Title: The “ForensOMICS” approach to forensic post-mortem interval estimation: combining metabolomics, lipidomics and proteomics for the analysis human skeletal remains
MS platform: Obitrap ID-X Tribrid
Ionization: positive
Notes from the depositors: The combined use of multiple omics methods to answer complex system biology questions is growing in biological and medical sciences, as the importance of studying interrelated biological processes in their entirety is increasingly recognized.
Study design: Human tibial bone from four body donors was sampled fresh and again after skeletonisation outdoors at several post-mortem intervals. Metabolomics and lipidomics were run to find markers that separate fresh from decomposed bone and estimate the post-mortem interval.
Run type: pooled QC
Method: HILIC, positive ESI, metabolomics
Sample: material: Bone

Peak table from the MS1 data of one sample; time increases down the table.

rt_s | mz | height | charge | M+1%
174 | 865.595 | 6.3e4 | 2 | 61
174 | 130.086 | 1.6e5 | - | -
174 | 199.071 | 1.3e5 | - | -
174 | 174.112 | 1.2e5 | - | -
174 | 184.107 | 1.2e5 | - | -
174 | 865.039 | 1.1e5 | - | -
174 | 129.138 | 1.1e5 | - | -
174 | 276.155 | 1.0e5 | - | -
174 | 142.049 | 9.1e4 | - | -
174 | 142.086 | 8.3e4 | - | -
174 | 335.132 | 7.2e4 | - | -
174 | 466.292 | 5.8e4 | - | -
174 | 203.102 | 5.3e4 | - | -
175 | 399.358 | 2.4e5 | - | -
176 | 110.060 | 7.3e4 | - | -
177 | 313.248 | 4.1e5 | 1 | 21
177 | 726.521 | 4.1e5 | - | -
177 | 608.384 | 3.9e5 | 1 | 19
177 | 505.890 | 3.5e5 | - | -
177 | 652.410 | 3.3e5 | 1 | 28
177 | 594.443 | 3.3e5 | - | -
177 | 491.373 | 3.1e5 | - | -
177 | 300.289 | 2.7e5 | 1 | 28
177 | 365.143 | 2.7e5 | - | -
177 | 511.326 | 2.5e5 | - | -
177 | 952.088 | 2.5e5 | - | -
177 | 328.186 | 2.2e5 | - | -
177 | 696.435 | 2.2e5 | - | -
177 | 350.168 | 2.2e5 | - | -
177 | 836.085 | 2.2e5 | - | -
177 | 929.574 | 2.1e5 | 2 | 137
177 | 236.164 | 2.1e5 | - | -
177 | 624.454 | 2.0e5 | - | -
177 | 816.638 | 2.0e5 | - | -
177 | 521.334 | 1.9e5 | - | -
177 | 282.278 | 1.9e5 | - | -
177 | 568.733 | 1.9e5 | - | -
177 | 494.811 | 1.9e5 | - | -
177 | 526.430 | 1.9e5 | - | -
177 | 286.139 | 1.9e5 | - | -
177 | 712.506 | 1.8e5 | - | -
177 | 744.582 | 1.8e5 | - | -
177 | 433.283 | 1.7e5 | - | -
177 | 327.227 | 1.7e5 | - | -
177 | 821.568 | 1.5e5 | 2 | 81
177 | 324.216 | 1.5e5 | - | -
177 | 167.081 | 1.4e5 | - | -
177 | 139.122 | 1.4e5 | - | -
177 | 682.998 | 1.4e5 | - | -
177 | 386.239 | 1.3e5 | - | -
177 | 471.794 | 1.3e5 | - | -
177 | 349.183 | 1.3e5 | - | -
177 | 423.274 | 1.3e5 | - | -
177 | 246.206 | 1.2e5 | - | -
177 | 393.209 | 1.2e5 | - | -
177 | 721.505 | 1.2e5 | - | -
177 | 552.482 | 1.2e5 | - | -
177 | 308.121 | 1.2e5 | - | -
177 | 844.584 | 1.1e5 | - | -
177 | 372.224 | 1.1e5 | - | -
177 | 277.190 | 1.1e5 | - | -
177 | 656.529 | 1.1e5 | - | -
177 | 740.462 | 1.1e5 | - | -
177 | 401.214 | 1.1e5 | - | -
177 | 293.158 | 1.1e5 | - | -
177 | 224.127 | 1.1e5 | - | -
177 | 324.152 | 1.1e5 | - | -
177 | 784.488 | 1.0e5 | - | -
177 | 534.386 | 1.0e5 | - | -
177 | 298.185 | 1.0e5 | - | -
177 | 549.061 | 9.8e4 | - | -
177 | 722.508 | 9.8e4 | - | -
177 | 651.119 | 9.7e4 | - | -
177 | 367.269 | 9.6e4 | - | -
177 | 437.235 | 9.4e4 | - | -
177 | 570.456 | 9.3e4 | - | -
177 | 612.503 | 9.2e4 | - | -
177 | 206.165 | 9.1e4 | - | -
177 | 143.117 | 8.9e4 | - | -
177 | 381.213 | 8.4e4 | - | -
177 | 540.445 | 8.4e4 | - | -
177 | 217.104 | 7.6e4 | - | -
177 | 284.221 | 7.5e4 | - | -
177 | 612.759 | 7.5e4 | - | -
177 | 424.362 | 7.1e4 | - | -
177 | 578.369 | 6.9e4 | - | -
177 | 274.273 | 6.5e4 | - | -
177 | 583.408 | 6.4e4 | - | -
177 | 268.128 | 6.3e4 | - | -
177 | 327.380 | 6.1e4 | - | -
177 | 685.563 | 6.1e4 | - | -
177 | 294.142 | 5.9e4 | - | -
177 | 130.162 | 5.7e4 | - | -
177 | 665.795 | 5.5e4 | - | -
177 | 351.165 | 5.4e4 | - | -
177 | 343.161 | 2.2e5 | - | -
177 | 384.235 | 2.1e5 | - | -
177 | 254.113 | 1.1e5 | - | -
178 | 183.076 | 8.4e4 | - | -
178 | 316.247 | 6.3e4 | - | -
178 | 160.096 | 1.8e5 | - | -
178 | 951.587 | 1.4e5 | 1 | 44
178 | 286.175 | 1.3e5 | - | -
178 | 974.102 | 1.3e5 | - | -
178 | 344.242 | 8.1e4 | - | -
178 | 191.092 | 7.6e4 | - | -
178 | 302.170 | 6.9e4 | - | -
178 | 170.096 | 5.9e4 | - | -
178 | 666.129 | 5.8e4 | 3 | 98
178 | 227.186 | 5.6e4 | - | -
179 | 362.253 | 3.4e5 | - | -
179 | 655.078 | 3.1e5 | 3 | 112
179 | 669.753 | 1.9e5 | 1 | 21
179 | 326.232 | 1.5e5 | - | -
179 | 308.157 | 1.3e5 | - | -
179 | 300.154 | 1.3e5 | - | -
179 | 242.174 | 9.3e4 | - | -
179 | 322.136 | 9.0e4 | - | -
179 | 166.086 | 8.4e4 | - | -
179 | 256.128 | 8.3e4 | - | -
179 | 372.274 | 7.6e4 | - | -
179 | 381.238 | 7.0e4 | - | -
179 | 252.095 | 6.5e4 | - | -
179 | 267.170 | 6.4e4 | - | -
179 | 421.169 | 6.3e4 | - | -
179 | 399.187 | 6.1e4 | - | -
179 | 974.603 | 5.9e4 | - | -
179 | 326.170 | 5.6e4 | - | -
179 | 454.229 | 5.2e4 | - | -
180 | 167.106 | 7.3e4 | - | -
180 | 209.128 | 6.1e4 | - | -
181 | 242.149 | 3.0e5 | - | -
181 | 197.128 | 2.8e5 | - | -
181 | 214.118 | 1.9e5 | - | -
181 | 670.088 | 1.8e5 | - | -
181 | 483.291 | 1.3e5 | - | -
181 | 166.097 | 1.2e5 | - | -
181 | 670.422 | 1.0e5 | - | -
181 | 134.071 | 9.8e4 | - | -
181 | 264.131 | 9.5e4 | - | -
181 | 418.264 | 8.1e4 | - | -
181 | 462.290 | 7.1e4 | - | -
181 | 239.175 | 6.6e4 | - | -
181 | 273.216 | 5.9e4 | - | -
181 | 225.123 | 3.4e5 | - | -
181 | 242.211 | 2.7e5 | 1 | 14
181 | 312.141 | 2.5e5 | - | -
181 | 143.081 | 8.7e4 | - | -
181 | 304.128 | 5.9e4 | - | -
181 | 343.137 | 5.8e4 | - | -
181 | 159.112 | 5.3e4 | - | -
182 | 167.078 | 3.6e5 | - | -
182 | 406.205 | 7.9e4 | - | -
182 | 321.153 | 6.9e4 | - | -
182 | 995.613 | 6.1e4 | - | -
183 | 323.132 | 1.1e5 | - | -
183 | 699.438 | 5.6e4 | - | -
184 | 703.573 | 3.7e5 | 1 | 45
184 | 170.092 | 2.9e5 | - | -
184 | 156.113 | 2.2e5 | - | -
184 | 243.169 | 1.7e5 | - | -
184 | 217.154 | 1.5e5 | - | -
184 | 420.221 | 1.5e5 | - | -
184 | 254.138 | 1.4e5 | - | -
184 | 398.239 | 1.3e5 | - | -
184 | 301.150 | 9.6e4 | - | -
184 | 701.558 | 7.8e4 | - | -
184 | 357.212 | 7.7e4 | - | -
184 | 202.179 | 7.7e4 | - | -
184 | 131.117 | 6.4e4 | - | -
184 | 539.843 | 5.3e4 | - | -
184 | 379.194 | 5.3e4 | - | -
184 | 534.387 | 5.2e4 | - | -
184 | 371.326 | 4.1e5 | 1 | 25
184 | 340.259 | 3.8e5 | - | -
184 | 252.158 | 1.7e5 | - | -
184 | 201.138 | 1.1e5 | - | -
184 | 684.428 | 8.4e4 | 3 | 144
184 | 902.124 | 6.8e4 | - | -
184 | 407.191 | 6.7e4 | - | -
184 | 337.186 | 6.1e4 | - | -
184 | 524.707 | 5.8e4 | - | -
184 | 242.113 | 5.8e4 | - | -
184 | 359.203 | 5.6e4 | - | -
184 | 924.137 | 5.5e4 | - | -
184 | 822.571 | 5.4e4 | - | -
185 | 245.149 | 9.4e4 | - | -
185 | 173.461 | 1.5e5 | - | -
186 | 272.148 | 3.2e5 | - | -
186 | 427.218 | 3.0e5 | - | -
186 | 355.197 | 1.6e5 | - | -
186 | 133.031 | 1.5e5 | - | -
186 | 383.240 | 1.4e5 | - | -
186 | 394.206 | 1.1e5 | - | -
186 | 395.191 | 1.1e5 | - | -
186 | 229.190 | 1.0e5 | - | -
186 | 180.101 | 9.8e4 | - | -
186 | 372.223 | 9.7e4 | - | -
186 | 324.216 | 9.5e4 | - | -
186 | 339.202 | 8.3e4 | - | -
186 | 296.123 | 8.2e4 | - | -
186 | 563.736 | 8.1e4 | - | -
186 | 310.138 | 7.4e4 | - | -
186 | 258.144 | 7.4e4 | - | -
186 | 269.159 | 6.5e4 | - | -
186 | 261.095 | 6.5e4 | - | -
186 | 229.117 | 6.0e4 | - | -
186 | 438.234 | 5.6e4 | - | -
186 | 270.144 | 3.9e5 | 1 | 10
186 | 399.223 | 3.0e5 | - | -
186 | 197.128 | 2.7e5 | - | -
186 | 355.258 | 2.6e5 | - | -
186 | 666.388 | 2.5e5 | - | -
186 | 313.185 | 2.5e5 | - | -
186 | 296.159 | 2.3e5 | - | -
186 | 265.115 | 2.3e5 | - | -
186 | 367.197 | 2.1e5 | - | -
186 | 288.191 | 2.1e5 | - | -
186 | 421.205 | 1.9e5 | - | -
186 | 230.174 | 1.9e5 | - | -
186 | 710.414 | 1.9e5 | - | -
186 | 309.153 | 1.8e5 | - | -
186 | 401.202 | 1.7e5 | - | -
186 | 313.149 | 1.7e5 | - | -
186 | 335.168 | 1.6e5 | - | -
186 | 118.086 | 1.6e5 | - | -
186 | 449.239 | 1.5e5 | - | -
186 | 140.070 | 1.5e5 | - | -
186 | 192.138 | 1.5e5 | - | -
186 | 529.223 | 1.4e5 | - | -
186 | 112.075 | 1.4e5 | - | -
186 | 444.280 | 1.4e5 | - | -
186 | 472.275 | 1.4e5 | - | -
186 | 295.226 | 1.3e5 | - | -
186 | 171.076 | 1.3e5 | - | -
186 | 346.258 | 1.2e5 | - | -
186 | 328.185 | 1.2e5 | - | -
186 | 161.107 | 1.2e5 | - | -
186 | 539.382 | 1.2e5 | - | -
186 | 336.152 | 1.1e5 | - | -
186 | 274.154 | 1.1e5 | - | -
186 | 754.440 | 1.1e5 | - | -
186 | 384.224 | 1.1e5 | - | -
186 | 268.128 | 1.0e5 | - | -
186 | 423.184 | 9.9e4 | - | -
186 | 269.112 | 9.9e4 | - | -
186 | 408.251 | 9.8e4 | - | -
186 | 793.061 | 9.8e4 | - | -
186 | 268.165 | 9.7e4 | - | -
186 | 312.154 | 9.6e4 | - | -
186 | 306.105 | 9.5e4 | - | -
186 | 452.394 | 9.3e4 | - | -
186 | 386.239 | 9.2e4 | - | -
186 | 287.170 | 9.0e4 | - | -
186 | 157.097 | 8.9e4 | - | -
186 | 371.240 | 8.5e4 | - | -
186 | 149.070 | 8.4e4 | - | -
186 | 272.159 | 8.4e4 | - | -
186 | 800.557 | 8.3e4 | - | -
186 | 880.613 | 8.3e4 | - | -
186 | 464.372 | 8.2e4 | - | -
186 | 284.160 | 8.2e4 | - | -
186 | 136.112 | 8.2e4 | - | -
186 | 387.223 | 7.5e4 | - | -
186 | 749.367 | 7.3e4 | - | -
186 | 173.091 | 7.2e4 | - | -
186 | 199.071 | 6.8e4 | - | -
186 | 230.149 | 6.5e4 | - | -
186 | 358.244 | 6.4e4 | - | -
186 | 254.149 | 6.3e4 | - | -
186 | 528.836 | 6.3e4 | - | -
186 | 327.165 | 6.3e4 | - | -
186 | 399.187 | 6.2e4 | - | -
186 | 195.112 | 5.9e4 | - | -
186 | 137.071 | 5.8e4 | - | -
186 | 367.160 | 5.8e4 | - | -
186 | 458.260 | 5.7e4 | - | -
186 | 161.091 | 5.5e4 | - | -
187 | 771.348 | 6.4e4 | - | -
188 | 588.508 | 9.4e4 | - | -
188 | 350.093 | 7.8e4 | - | -
189 | 153.065 | 3.5e5 | - | -
189 | 181.058 | 2.8e5 | - | -
189 | 284.123 | 2.7e5 | - | -
189 | 323.232 | 2.7e5 | 1 | 26
189 | 224.100 | 2.2e5 | - | -
189 | 184.107 | 2.1e5 | - | -
189 | 204.134 | 2.0e5 | - | -
189 | 185.091 | 1.5e5 | - | -
189 | 158.081 | 1.3e5 | - | -
189 | 110.060 | 1.2e5 | - | -
189 | 474.290 | 9.1e4 | - | -
189 | 430.264 | 9.0e4 | - | -
189 | 142.049 | 8.7e4 | - | -
189 | 222.148 | 8.5e4 | - | -
189 | 202.118 | 6.6e4 | - | -
189 | 273.154 | 5.4e4 | - | -
189 | 115.086 | 3.8e5 | - | -
189 | 269.124 | 1.8e5 | - | -
189 | 302.232 | 1.7e5 | - | -
189 | 125.107 | 1.5e5 | - | -
189 | 258.206 | 1.3e5 | - | -
189 | 299.170 | 1.3e5 | - | -
189 | 265.129 | 1.2e5 | - | -
189 | 168.065 | 1.1e5 | - | -
189 | 292.211 | 9.9e4 | - | -
189 | 144.065 | 8.9e4 | - | -
189 | 100.075 | 7.8e4 | - | -
189 | 213.170 | 7.7e4 | - | -
189 | 113.070 | 5.8e4 | - | -
190 | 302.134 | 2.3e5 | 1 | 15
190 | 419.315 | 1.9e5 | - | -
190 | 122.096 | 9.2e4 | - | -
190 | 178.122 | 9.0e4 | - | -
190 | 149.023 | 8.1e4 | - | -
190 | 359.228 | 6.9e4 | - | -
190 | 252.097 | 5.5e4 | - | -
191 | 314.170 | 1.9e5 | - | -
191 | 260.185 | 1.5e5 | - | -
191 | 130.133 | 1.0e5 | - | -
191 | 239.138 | 9.1e4 | - | -
191 | 373.139 | 8.0e4 | - | -
191 | 211.143 | 7.7e4 | - | -
191 | 209.091 | 7.4e4 | - | -
192 | 128.070 | 1.2e5 | - | -
192 | 201.975 | 1.1e5 | - | -
192 | 127.050 | 1.1e5 | - | -
192 | 227.102 | 8.4e4 | - | -
192 | 518.316 | 6.8e4 | 2 | 54
192 | 496.303 | 6.7e4 | - | -
192 | 270.108 | 5.6e4 | - | -
192 | 128.143 | 1.4e5 | - | -
192 | 288.154 | 8.6e4 | - | -
192 | 240.134 | 7.4e4 | - | -
192 | 121.966 | 6.7e4 | - | -
192 | 420.318 | 5.8e4 | - | -
193 | 385.207 | 2.2e5 | 1 | 20
193 | 341.180 | 2.6e5 | - | -
193 | 410.170 | 1.8e5 | 1 | 21
193 | 328.149 | 1.4e5 | - | -
193 | 270.217 | 1.0e5 | - | -
193 | 149.107 | 6.6e4 | - | -
193 | 227.211 | 6.4e4 | - | -
193 | 214.154 | 6.0e4 | - | -
193 | 187.107 | 5.8e4 | - | -
193 | 324.116 | 5.5e4 | - | -
194 | 115.123 | 1.9e5 | - | -
194 | 169.033 | 6.4e4 | - | -
195 | 352.231 | 9.8e4 | - | -
195 | 183.112 | 5.5e4 | - | -
195 | 229.154 | 2.9e5 | 1 | 13
195 | 228.134 | 2.8e5 | 1 | 10
195 | 316.284 | 1.6e5 | 1 | 25
196 | 140.070 | 1.3e5 | - | -
196 | 407.189 | 7.1e4 | - | -
196 | 564.264 | 1.4e5 | 1 | 19
196 | 475.218 | 8.2e4 | - | -
196 | 606.368 | 7.5e4 | - | -
196 | 534.386 | 6.7e4 | - | -
196 | 328.265 | 5.8e4 | - | -
196 | 392.193 | 5.5e4 | - | -
196 | 280.096 | 5.1e4 | - | -
197 | 297.153 | 3.9e5 | 1 | 14
197 | 250.115 | 3.2e5 | - | -
197 | 259.176 | 2.2e5 | - | -
197 | 338.131 | 1.9e5 | - | -
197 | 196.107 | 1.5e5 | - | -
197 | 252.074 | 1.3e5 | - | -
197 | 129.065 | 9.9e4 | - | -
197 | 425.310 | 6.6e4 | - | -
197 | 651.119 | 6.4e4 | - | -
197 | 203.117 | 5.5e4 | - | -
197 | 319.135 | 4.1e5 | 1 | 15
197 | 314.180 | 3.0e5 | 1 | 11
197 | 449.211 | 2.2e5 | 1 | 23
197 | 316.149 | 1.9e5 | - | -
197 | 342.212 | 1.7e5 | - | -
197 | 436.179 | 1.0e5 | - | -
197 | 225.159 | 9.8e4 | - | -
197 | 243.181 | 8.4e4 | - | -
197 | 363.162 | 8.4e4 | - | -
197 | 797.997 | 6.7e4 | - | -
197 | 272.171 | 6.3e4 | - | -
197 | 216.195 | 5.5e4 | - | -
197 | 164.118 | 5.3e4 | - | -
197 | 113.107 | 5.1e4 | - | -
198 | 414.198 | 5.4e4 | - | -
199 | 226.118 | 8.3e4 | - | -
199 | 308.157 | 7.5e4 | - | -
199 | 321.152 | 1.8e5 | - | -
199 | 224.100 | 1.3e5 | - | -
199 | 248.100 | 1.0e5 | - | -
199 | 727.023 | 9.0e4 | - | -
199 | 198.123 | 6.4e4 | - | -
199 | 306.144 | 6.3e4 | - | -
199 | 480.425 | 5.7e4 | - | -
199 | 148.112 | 5.5e4 | - | -
199 | 412.218 | 5.3e4 | - | -
199 | 815.074 | 5.1e4 | - | -
200 | 253.127 | 3.7e5 | 1 | 11
